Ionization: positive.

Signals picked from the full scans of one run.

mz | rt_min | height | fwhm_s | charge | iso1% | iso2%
1008.933 | 14.23 | 1.4e1 | 5 | - | - | -
1250.541 | 14.24 | 7.5e1 | 8 | - | - | -
765.327 | 14.24 | 6.9e1 | 9 | - | - | -
691.354 | 14.24 | 6.5e1 | 9 | - | - | -
649.350 | 14.24 | 5.8e1 | 8 | - | - | -
1439.833 | 14.24 | 5.6e1 | 6 | - | - | -
750.375 | 14.24 | 4.8e1 | 9 | 1 | 45 | -
609.321 | 14.24 | 4.6e1 | 4 | - | - | -
1452.277 | 14.24 | 4.6e1 | 3 | - | - | -
725.366 | 14.24 | 4.5e1 | 3 | - | - | -
1578.632 | 14.24 | 3.7e1 | 4 | 1 | 97 | -
661.276 | 14.24 | 3.5e1 | 4 | - | - | -
1447.777 | 14.24 | 2.8e1 | 3 | - | - | -
726.849 | 14.24 | 2.2e1 | 6 | - | - | -
488.308 | 14.24 | 1.7e1 | 8 | - | - | -
656.337 | 14.24 | 1.5e1 | 5 | - | - | -
1449.765 | 14.25 | 6.6e1 | 5 | 2 | 143 | -
798.478 | 14.25 | 6.4e1 | 8 | - | - | -
487.312 | 14.25 | 5.3e1 | 9 | - | - | -
184.984 | 14.25 | 4.9e1 | 3 | - | - | -
1094.078 | 14.25 | 4.3e1 | 5 | - | - | -
867.255 | 14.25 | 3.7e1 | 3 | - | - | -
799.465 | 14.25 | 3.4e1 | 5 | 1 | 53 | -
1253.518 | 14.25 | 3.2e1 | 6 | - | - | -
1579.600 | 14.25 | 3.1e1 | 4 | - | - | -
1364.621 | 14.25 | 1.7e1 | 5 | - | - | -
737.871 | 14.26 | 5.6e1 | 5 | - | - | -
269.169 | 14.26 | 5.2e1 | 7 | - | - | -
1094.058 | 14.26 | 5.1e1 | 6 | - | - | -
1477.709 | 14.26 | 5.0e1 | 6 | 1 | 98 | -
628.316 | 14.26 | 4.8e1 | 6 | - | - | -
702.373 | 14.26 | 4.8e1 | 8 | - | - | -
587.310 | 14.26 | 3.5e1 | 4 | - | - | -
1961.902 | 14.26 | 3.1e1 | 5 | - | - | -
965.441 | 14.26 | 3.1e1 | 3 | - | - | -
569.290 | 14.26 | 3.0e1 | 6 | - | - | -
709.366 | 14.26 | 2.7e1 | 3 | - | - | -
1959.920 | 14.26 | 2.5e1 | 5 | - | - | -
1577.609 | 14.26 | 2.4e1 | 3 | - | - | -
734.631 | 14.26 | 2.0e1 | 5 | - | - | -
1349.458 | 14.26 | 1.8e1 | 9 | - | - | -
513.367 | 14.27 | 7.5e1 | 9 | - | - | -
139.993 | 14.27 | 6.4e1 | 5 | - | - | -
272.186 | 14.27 | 6.2e1 | 8 | - | - | -
869.238 | 14.27 | 3.8e1 | 2 | - | - | -
673.376 | 14.27 | 3.7e1 | 4 | - | - | -
833.223 | 14.27 | 2.4e1 | 7 | - | - | -
761.348 | 14.27 | 2.2e1 | 4 | - | - | -
650.370 | 14.27 | 2.2e1 | 6 | - | - | -
382.677 | 14.27 | 1.6e1 | 4 | - | - | -
581.349 | 14.28 | 5.8e1 | 3 | - | - | -
434.225 | 14.28 | 3.2e1 | 6 | - | - | -
182.963 | 14.28 | 2.6e1 | 5 | - | - | -
832.234 | 14.28 | 2.2e1 | 5 | - | - | -
712.643 | 14.28 | 1.5e1 | 6 | - | - | -
806.332 | 14.29 | 7.4e1 | 3 | - | - | -
737.391 | 14.29 | 5.0e1 | 4 | - | - | -
561.792 | 14.29 | 4.3e1 | 4 | 2 | 112 | -
808.344 | 14.29 | 3.2e1 | 5 | - | - | -
407.252 | 14.29 | 3.1e1 | 2 | - | - | -
632.349 | 14.29 | 1.9e1 | 5 | - | - | -
561.298 | 14.30 | 7.6e1 | 6 | - | - | -
245.221 | 14.30 | 6.4e1 | 8 | - | - | -
765.341 | 14.30 | 5.1e1 | 4 | - | - | -
254.079 | 14.30 | 3.4e1 | 6 | - | - | -
112.522 | 14.30 | 2.7e1 | 4 | - | - | -
383.237 | 14.31 | 6.2e1 | 5 | - | - | -
597.363 | 14.31 | 4.1e1 | 3 | - | - | -
356.276 | 14.31 | 2.8e1 | 4 | - | - | -
483.240 | 14.32 | 4.2e1 | 6 | - | - | -
317.195 | 14.32 | 3.3e1 | 6 | - | - | -
269.086 | 14.32 | 2.1e1 | 9 | - | - | -
377.240 | 14.33 | 2.2e1 | 4 | - | - | -
631.363 | 14.33 | 2.2e1 | 6 | - | - | -
674.380 | 14.33 | 2.1e1 | 5 | - | - | -
273.067 | 14.33 | 2.0e1 | 4 | - | - | -
662.413 | 14.33 | 1.4e1 | 5 | - | - | -
763.381 | 14.33 | 2.0e1 | 4 | - | - | -
654.231 | 14.33 | 1.7e1 | 4 | - | - | -
270.590 | 14.34 | 2.7e1 | 6 | - | - | -
184.981 | 14.36 | 6.2e1 | 7 | - | - | -
115.969 | 14.36 | 1.9e1 | 7 | - | - | -
571.422 | 14.37 | 1.5e1 | 6 | - | - | -
141.985 | 14.38 | 4.6e1 | 9 | - | - | -
312.251 | 14.38 | 4.6e1 | 4 | - | - | -
302.961 | 14.38 | 3.5e1 | 5 | - | - | -
435.220 | 14.38 | 1.6e1 | 3 | - | - | -
536.157 | 14.39 | 2.1e1 | 3 | - | - | -
271.582 | 14.39 | 1.7e1 | 5 | - | - | -
144.988 | 14.39 | 1.5e1 | 3 | - | - | -
540.152 | 14.41 | 5.3e1 | 7 | - | - | -
290.600 | 14.41 | 4.3e1 | 9 | - | - | -
483.234 | 14.42 | 6.1e1 | 6 | 1 | 41 | -
243.878 | 14.42 | 3.5e1 | 8 | - | - | -
223.986 | 14.42 | 2.5e1 | 12 | - | - | -
543.375 | 14.42 | 1.7e1 | 4 | - | - | -
241.884 | 14.42 | 1.4e1 | 4 | - | - | -
538.142 | 14.42 | 1.4e1 | 4 | - | - | -
284.902 | 14.42 | 1.4e1 | 6 | - | - | -
449.234 | 14.43 | 5.2e1 | 10 | - | - | -
